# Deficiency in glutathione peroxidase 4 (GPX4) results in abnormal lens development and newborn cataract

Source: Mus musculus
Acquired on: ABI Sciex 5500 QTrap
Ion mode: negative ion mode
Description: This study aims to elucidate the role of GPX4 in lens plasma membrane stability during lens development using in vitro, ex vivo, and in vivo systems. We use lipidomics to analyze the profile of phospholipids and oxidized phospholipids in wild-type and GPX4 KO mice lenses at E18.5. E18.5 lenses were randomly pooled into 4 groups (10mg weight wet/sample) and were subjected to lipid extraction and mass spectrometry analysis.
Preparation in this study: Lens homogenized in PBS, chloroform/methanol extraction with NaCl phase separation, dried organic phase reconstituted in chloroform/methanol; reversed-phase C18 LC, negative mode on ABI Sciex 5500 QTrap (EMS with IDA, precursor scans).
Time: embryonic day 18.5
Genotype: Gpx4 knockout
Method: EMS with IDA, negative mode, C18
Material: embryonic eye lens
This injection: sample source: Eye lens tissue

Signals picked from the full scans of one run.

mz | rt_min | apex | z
312.5 | 9.85 | 6.0e7 | -
313.4 | 9.85 | 2.6e7 | -
217.1 | 10.23 | 6.5e6 | -
312.3 | 10.24 | 1.0e7 | -
883.5 | 10.42 | 1.9e7 | -
884.5 | 10.47 | 6.5e6 | -
233.2 | 10.90 | 9.5e6 | -
886.5 | 11.42 | 2.9e7 | -
885.5 | 11.43 | 2.9e7 | -
788.6 | 11.53 | 1.1e7 | -
690.5 | 11.79 | 2.4e7 | -
687.6 | 11.79 | 2.0e7 | -
716.5 | 11.83 | 6.0e7 | 1
742.5 | 11.85 | 3.8e7 | -
764.6 | 11.85 | 2.5e7 | -
253.3 | 11.85 | 6.0e6 | -
714.6 | 11.96 | 1.2e7 | -
743.6 | 12.00 | 7.5e6 | -
717.6 | 12.03 | 1.2e7 | -
768.6 | 12.07 | 3.2e7 | -
320.5 | 12.09 | 2.8e7 | -
798.5 | 12.12 | 8.0e7 | 1
772.6 | 12.12 | 7.7e7 | 1
822.5 | 12.12 | 7.5e6 | -
775.6 | 12.14 | 3.3e7 | -
742.6 | 12.14 | 2.2e7 | -
748.6 | 12.15 | 8.2e7 | 1
722.6 | 12.15 | 5.6e7 | -
774.6 | 12.15 | 2.6e7 | -
790.6 | 12.15 | 2.5e7 | -
802.6 | 12.15 | 9.5e6 | -
816.6 | 12.16 | 6.2e7 | -
255.4 | 12.16 | 3.7e7 | -
698.6 | 12.17 | 1.4e7 | -
792.6 | 12.17 | 1.2e7 | -
715.7 | 12.17 | 9.0e6 | -
253.3 | 12.21 | 1.4e7 | -
801.6 | 12.23 | 1.4e7 | -
271.3 | 12.27 | 1.0e7 | -
233.2 | 12.30 | 5.5e6 | -
743.5 | 12.31 | 1.8e7 | -
766.5 | 12.31 | 1.7e7 | -
283.3 | 12.31 | 1.6e7 | -
742.6 | 12.38 | 3.8e7 | -
716.6 | 12.39 | 2.0e7 | 1
205.2 | 12.43 | 1.2e7 | -
716.6 | 12.47 | 1.7e7 | -
646.6 | 12.48 | 5.5e6 | -
726.5 | 12.49 | 1.4e7 | -
727.6 | 12.50 | 2.0e7 | -
717.6 | 12.54 | 1.4e7 | -
743.5 | 12.59 | 1.8e7 | -
750.5 | 12.59 | 7.5e6 | -
239.2 | 12.61 | 7.0e6 | -
701.6 | 12.66 | 3.0e6 | -
742.5 | 12.72 | 2.5e7 | -
727.6 | 12.72 | 8.0e6 | -
743.5 | 12.74 | 3.4e7 | -
716.5 | 12.77 | 2.1e7 | -
700.6 | 12.77 | 1.8e7 | -
700.6 | 12.87 | 1.5e7 | -
231.3 | 12.97 | 4.5e6 | -
217.2 | 13.11 | 1.2e7 | -
744.6 | 13.16 | 6.3e7 | -
700.6 | 13.16 | 1.2e7 | -
746.5 | 13.17 | 1.8e7 | -
718.6 | 13.19 | 3.8e7 | -
719.7 | 13.20 | 3.6e7 | -
745.6 | 13.31 | 5.4e7 | -
770.6 | 13.31 | 2.5e7 | -
217.2 | 13.37 | 3.5e6 | -
771.6 | 13.38 | 1.4e7 | -
239.2 | 13.59 | 1.0e7 | -
745.6 | 13.67 | 4.8e7 | 1
770.6 | 13.69 | 1.1e7 | -
719.7 | 13.77 | 1.6e7 | -
744.7 | 13.83 | 2.6e7 | -
770.7 | 13.87 | 1.2e7 | -
745.6 | 13.99 | 2.0e7 | -
744.6 | 13.99 | 1.9e7 | -
745.6 | 14.13 | 1.2e7 | -
746.6 | 14.20 | 1.1e7 | -
772.6 | 14.25 | 1.8e7 | -
797.6 | 14.25 | 8.5e6 | -
217.2 | 14.27 | 9.0e6 | -
772.6 | 14.34 | 1.8e7 | -
770.5 | 14.34 | 6.0e6 | -
773.6 | 14.43 | 7.5e6 | -
241.2 | 14.44 | 6.0e6 | -
746.7 | 14.49 | 2.5e7 | -
718.6 | 14.49 | 2.0e7 | -
746.5 | 14.58 | 1.3e7 | -
718.7 | 14.62 | 1.5e7 | -
772.7 | 14.75 | 1.2e7 | -
730.7 | 14.83 | 8.0e6 | -
746.6 | 15.07 | 1.2e7 | -
772.5 | 15.17 | 1.6e7 | -
744.6 | 15.21 | 1.7e7 | -
746.6 | 15.24 | 1.8e7 | -
746.6 | 15.40 | 1.4e7 | -
744.6 | 15.59 | 1.1e7 | -
223.1 | 15.75 | 3.0e6 | -
239.2 | 16.12 | 1.1e7 | -
239.2 | 16.39 | 7.5e6 | -
239.2 | 16.55 | 5.0e6 | -
219.0 | 17.21 | 2.8e7 | -
217.1 | 17.21 | 1.7e7 | -
